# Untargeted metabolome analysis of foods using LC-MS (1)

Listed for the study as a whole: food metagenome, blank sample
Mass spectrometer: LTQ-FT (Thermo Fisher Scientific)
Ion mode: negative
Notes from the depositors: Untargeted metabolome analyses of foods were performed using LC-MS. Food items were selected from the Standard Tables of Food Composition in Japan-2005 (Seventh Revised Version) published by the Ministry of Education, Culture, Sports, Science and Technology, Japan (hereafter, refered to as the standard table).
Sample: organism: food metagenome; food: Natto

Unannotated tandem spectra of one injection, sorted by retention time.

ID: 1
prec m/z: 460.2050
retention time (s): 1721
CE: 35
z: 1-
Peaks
442.2655;100
281.1819;5
412.2880;4
430.3700;3
424.3199;2
415.1938;2
END

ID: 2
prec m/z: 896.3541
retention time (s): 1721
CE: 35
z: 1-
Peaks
878.2954;100
860.3481;6
749.5314;5
865.6127;3
END

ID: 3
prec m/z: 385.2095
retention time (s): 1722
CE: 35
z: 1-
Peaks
355.2519;100
298.2618;12
171.1062;9
201.0810;8
341.3279;5
296.1447;3
367.2852;2
323.3377;2
END

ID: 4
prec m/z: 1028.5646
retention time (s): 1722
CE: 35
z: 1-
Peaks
1010.4033;100
966.4563;83
880.1591;65
984.6482;57
673.9786;50
683.6689;46
899.9038;34
585.6803;32
986.4832;27
688.5259;27
933.8440;24
800.4495;23
998.6943;23
537.2217;22
623.3372;22
764.4304;21
993.4810;20
641.5800;20
914.4233;15
END

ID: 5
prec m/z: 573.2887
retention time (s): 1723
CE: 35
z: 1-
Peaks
555.3547;100
511.3058;5
556.4036;3
END

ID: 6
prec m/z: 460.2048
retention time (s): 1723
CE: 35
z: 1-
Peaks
442.2538;100
441.4205;9
412.4101;5
415.2571;4
281.1533;3
424.4076;3
429.3315;3
331.3194;2
430.4369;2
END

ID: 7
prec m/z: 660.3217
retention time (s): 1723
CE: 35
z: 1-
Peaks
642.3271;100
641.5753;13
643.3629;3
616.3875;3
598.3657;2
END

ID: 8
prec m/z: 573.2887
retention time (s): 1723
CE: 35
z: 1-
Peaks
556.2998;100
557.3175;22
512.4011;3
END

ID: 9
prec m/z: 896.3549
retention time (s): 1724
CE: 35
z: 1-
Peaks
879.3549;100
878.4070;92
866.5356;7
750.4249;5
749.3998;5
861.3848;4
860.3804;4
848.5135;3
343.2328;2
595.1542;2
552.4583;2
END

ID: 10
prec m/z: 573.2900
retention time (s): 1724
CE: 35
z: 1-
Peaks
555.3217;100
511.3397;5
556.3484;3
END

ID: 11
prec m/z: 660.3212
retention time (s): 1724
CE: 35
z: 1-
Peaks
642.3076;100
643.2625;3
616.3859;3
END

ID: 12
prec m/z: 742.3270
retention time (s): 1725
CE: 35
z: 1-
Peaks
724.3953;100
595.3663;21
613.3382;12
706.4584;3
577.3663;3
466.3732;3
698.5424;2
END

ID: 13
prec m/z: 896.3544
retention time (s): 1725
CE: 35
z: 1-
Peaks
879.4218;100
878.5319;77
750.3844;6
866.5089;5
861.4581;5
749.3793;4
860.3867;2
END

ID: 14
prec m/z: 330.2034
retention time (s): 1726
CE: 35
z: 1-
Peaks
286.2037;100
300.2704;21
229.2085;7
312.2528;6
268.2254;3
END

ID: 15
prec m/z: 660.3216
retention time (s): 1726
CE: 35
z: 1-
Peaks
642.3676;100
641.4099;20
629.4399;15
630.4977;8
615.6780;6
616.3748;5
643.3276;4
598.4337;3
572.5142;3
544.5834;3
597.3762;3
554.3545;3
624.5347;2
555.3373;2
END

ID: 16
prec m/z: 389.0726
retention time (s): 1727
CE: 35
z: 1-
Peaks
190.9981;100
371.1507;49
345.2317;28
241.1163;27
370.3235;25
146.9680;13
344.2433;9
172.9120;9
358.2382;6
208.9858;6
242.1664;5
129.0190;5
359.2705;5
352.1784;4
197.1063;4
128.0100;4
315.2246;3
274.2647;3
353.3369;2
257.1718;2
327.1541;2
END

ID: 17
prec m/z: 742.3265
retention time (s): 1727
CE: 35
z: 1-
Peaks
724.3907;100
613.4163;23
595.3049;21
712.2668;10
698.4742;7
706.3637;5
466.1625;4
484.4565;3
664.8461;3
577.2742;3
498.3836;2
596.4457;2
END

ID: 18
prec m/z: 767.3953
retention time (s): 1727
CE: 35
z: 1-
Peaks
749.4108;100
680.3929;44
705.5696;40
551.5723;30
423.3438;27
533.5024;24
505.2979;17
737.1542;16
750.3362;13
719.4526;13
489.3981;12
723.5153;9
590.3514;9
602.3206;5
688.4036;5
652.4775;4
450.3673;4
490.5095;4
669.6093;3
507.4907;3
437.2919;3
732.3115;3
707.6547;2
662.5033;2
215.0606;2
438.2050;2
391.4408;2
END

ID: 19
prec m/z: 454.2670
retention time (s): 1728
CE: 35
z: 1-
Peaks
308.2638;100
242.1054;46
436.3195;39
224.1615;18
290.2415;17
198.0498;8
206.1662;6
437.3317;5
410.3039;5
180.1387;5
393.3901;5
211.1031;4
195.2160;2
END

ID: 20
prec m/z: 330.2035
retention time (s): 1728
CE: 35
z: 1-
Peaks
286.1980;100
300.2207;27
312.1866;7
243.2693;6
229.1490;6
268.2538;4
END

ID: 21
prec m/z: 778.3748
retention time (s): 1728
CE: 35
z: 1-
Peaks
734.4753;100
585.3874;23
748.4448;22
760.3493;19
691.4976;16
704.4520;15
629.3368;12
690.3516;12
647.5421;8
716.3445;7
673.4665;5
660.4703;4
646.8009;3
628.4619;3
686.3713;2
END

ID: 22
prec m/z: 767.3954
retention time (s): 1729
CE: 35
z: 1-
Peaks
749.3947;100
705.4503;49
680.4443;46
551.4322;23
533.3055;22
737.4325;13
723.5454;13
719.4631;9
602.4276;9
505.3063;7
422.9202;7
450.3541;7
750.5477;6
489.5209;6
590.2950;5
490.4708;4
638.3799;3
308.2695;2
666.4290;2
652.4093;2
END

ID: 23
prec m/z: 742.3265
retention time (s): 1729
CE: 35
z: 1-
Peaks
724.3676;100
595.3622;19
613.4073;15
577.3478;4
706.5444;3
466.3060;2
698.4439;2
END

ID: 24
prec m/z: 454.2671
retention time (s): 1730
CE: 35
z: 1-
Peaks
308.2349;100
242.1021;48
436.3250;37
290.2099;17
224.1546;17
198.2014;11
206.1416;6
437.3238;5
180.0876;4
393.3497;3
410.4420;3
195.0871;3
211.0839;3
END

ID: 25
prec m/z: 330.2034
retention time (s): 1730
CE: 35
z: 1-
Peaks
286.2239;100
300.2224;48
312.1993;8
243.2479;8
229.2093;7
268.1774;5
END

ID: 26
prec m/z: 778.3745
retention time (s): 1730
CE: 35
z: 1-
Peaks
734.4094;100
748.3934;19
585.4013;18
760.4102;18
704.3899;17
691.4755;17
629.3790;13
647.4683;11
690.4251;10
673.3326;6
660.3914;5
716.4021;4
628.3500;4
646.3698;3
END

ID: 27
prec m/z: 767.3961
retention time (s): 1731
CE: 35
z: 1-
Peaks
749.4791;100
680.4462;42
705.4814;41
533.4255;32
423.4297;21
723.4644;19
551.4712;19
737.4909;15
602.3690;10
750.4023;8
666.4034;6
490.4184;6
505.4098;5
489.5199;5
590.2305;5
662.3578;4
719.5273;4
732.5947;4
534.4399;3
422.2953;3
608.4716;3
673.7178;3
722.5082;2
652.3964;2
450.5353;2
END

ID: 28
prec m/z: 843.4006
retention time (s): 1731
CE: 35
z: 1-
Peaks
825.4282;100
807.4127;34
597.3729;2
END

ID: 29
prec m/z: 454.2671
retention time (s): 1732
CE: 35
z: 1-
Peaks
308.2293;100
242.1076;53
436.2902;40
224.1889;21
290.2252;18
198.0694;11
206.0862;8
437.2834;6
410.3692;5
180.1563;5
393.4372;5
211.2244;3
195.2039;3
END

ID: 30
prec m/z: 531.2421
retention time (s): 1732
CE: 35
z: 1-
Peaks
513.3348;100
512.5502;29
415.3326;3
414.3550;2
495.3795;2
486.3735;2
END

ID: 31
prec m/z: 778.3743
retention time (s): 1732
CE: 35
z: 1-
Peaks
734.3876;100
748.3669;23
585.4026;23
704.4400;19
760.3132;17
691.4752;13
647.4319;12
690.4186;11
629.3530;10
628.6671;6
673.4556;5
716.3382;5
660.4980;4
730.3712;3
408.4492;2
END

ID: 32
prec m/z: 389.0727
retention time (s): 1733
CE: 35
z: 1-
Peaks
190.9628;100
371.1328;42
370.2092;27
345.2507;24
241.1246;23
344.2422;17
146.8973;8
242.1158;8
173.0424;7
129.0134;6
352.3043;5
128.0499;5
209.0145;5
359.3372;5
358.2877;4
197.0157;4
257.1231;4
273.2216;3
258.2004;3
315.1922;3
239.1276;3
274.2556;2
END

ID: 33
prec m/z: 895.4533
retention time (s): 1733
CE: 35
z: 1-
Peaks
877.4024;100
865.5074;58
343.2791;21
719.4550;21
551.3824;18
847.5720;17
313.2950;12
533.3291;10
550.4464;7
680.5269;7
325.0812;6
590.4586;6
833.5944;4
878.4411;4
731.4698;4
295.1118;4
422.4424;4
683.4579;3
679.6771;3
748.5699;3
608.4053;3
860.2770;3
850.7093;3
859.4481;2
829.4868;2
790.4068;2
END

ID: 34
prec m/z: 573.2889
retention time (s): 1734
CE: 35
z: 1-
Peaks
555.3278;100
556.3386;33
538.3612;4
511.3935;3
END

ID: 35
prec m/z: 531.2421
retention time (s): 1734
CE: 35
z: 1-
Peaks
513.3254;100
512.5662;28
415.3539;5
414.3872;5
487.4115;3
495.3347;2
END

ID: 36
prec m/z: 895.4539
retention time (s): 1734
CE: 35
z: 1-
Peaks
877.4925;100
865.4854;50
343.2056;26
847.5455;20
551.4444;18
719.4974;12
533.3751;10
313.1478;9
680.5241;7
590.4402;6
701.5385;6
878.5764;6
550.5779;6
325.1761;5
790.5861;4
718.7761;4
295.2134;3
859.4852;3
748.4500;3
731.6671;3
705.3870;3
422.3469;2
851.6550;2
638.6240;2
749.6183;2
END

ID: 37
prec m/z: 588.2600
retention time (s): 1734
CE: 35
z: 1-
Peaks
570.3334;100
569.4837;47
571.2997;35
544.3287;15
552.3625;12
543.4018;7
553.3473;5
526.3502;3
557.3483;3
558.3589;2
514.3461;2
458.4116;2
END

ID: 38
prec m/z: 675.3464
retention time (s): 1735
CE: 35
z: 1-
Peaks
645.4517;100
657.4385;34
656.3907;23
457.3860;8
388.2902;8
427.3202;6
639.3461;5
631.3704;4
END

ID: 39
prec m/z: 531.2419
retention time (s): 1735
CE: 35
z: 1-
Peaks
513.3234;100
512.5491;27
415.3571;9
414.4215;5
486.3546;3
487.3347;2
END

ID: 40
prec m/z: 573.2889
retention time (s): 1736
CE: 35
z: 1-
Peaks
555.3606;100
556.3546;35
538.3948;8
511.3144;3
END

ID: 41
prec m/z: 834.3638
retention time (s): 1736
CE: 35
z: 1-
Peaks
816.2951;100
817.4640;24
798.3459;16
583.3474;10
799.3599;8
565.2357;7
719.5004;6
503.4540;5
701.3605;4
601.4277;3
780.4457;3
600.4567;3
458.2199;2
702.3846;2
768.4720;2
790.5386;2
803.4898;2
END

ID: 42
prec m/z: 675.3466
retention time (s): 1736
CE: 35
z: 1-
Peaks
645.4219;100
657.3962;34
656.4046;29
457.3967;10
388.2892;9
427.3232;7
639.4150;6
631.4545;4
630.3187;2
END

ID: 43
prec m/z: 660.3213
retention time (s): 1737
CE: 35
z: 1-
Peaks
642.3508;100
643.3381;51
END

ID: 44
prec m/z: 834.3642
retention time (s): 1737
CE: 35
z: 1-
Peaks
816.3492;100
817.5026;20
798.3626;15
583.3046;11
799.3676;7
565.4077;7
503.4495;5
719.5316;5
702.4344;5
601.4990;4
618.3530;3
780.3653;3
701.3595;3
768.3076;2
600.3611;2
END

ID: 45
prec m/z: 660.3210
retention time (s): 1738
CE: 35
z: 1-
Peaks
642.3721;100
643.3143;42
END

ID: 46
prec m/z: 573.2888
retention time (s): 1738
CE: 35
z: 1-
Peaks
555.3630;100
556.3422;36
538.3959;10
511.3589;3
539.4510;3
END

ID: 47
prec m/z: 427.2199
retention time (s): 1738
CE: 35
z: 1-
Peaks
300.2259;100
410.2240;74
127.9401;18
299.2014;11
229.2118;9
385.3864;9
411.2042;7
129.0007;6
298.3267;4
384.3616;3
366.2339;3
387.2018;3
199.0945;3
END

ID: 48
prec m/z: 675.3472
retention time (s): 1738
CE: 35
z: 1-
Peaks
645.4061;100
656.3715;28
657.3912;25
639.4225;10
457.3920;8
388.3786;8
427.3065;6
631.4626;3
640.4464;2
612.4869;2
630.5439;2
END

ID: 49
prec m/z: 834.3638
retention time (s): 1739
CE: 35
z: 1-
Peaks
816.4084;100
817.3724;24
798.3924;21
583.3445;12
815.6271;11
799.3821;10
565.3239;9
719.3863;6
503.4821;5
601.3474;5
702.4598;5
780.3978;5
701.3249;4
618.3737;3
468.3741;3
600.4002;2
458.2830;2
786.4330;2
768.4703;2
END

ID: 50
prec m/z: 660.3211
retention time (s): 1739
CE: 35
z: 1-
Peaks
643.3129;100
642.3951;97
625.3610;2
599.3863;2
END

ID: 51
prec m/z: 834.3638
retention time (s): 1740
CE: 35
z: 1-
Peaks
816.4056;100
817.3486;66
799.3677;18
798.3474;17
818.4280;10
583.3400;8
565.3627;7
503.3250;6
719.3898;6
584.2957;5
702.4007;5
601.3598;5
780.3676;4
781.3528;4
800.3580;4
618.4127;3
720.4227;3
458.3595;3
701.4025;3
566.2946;2
773.2790;2
END
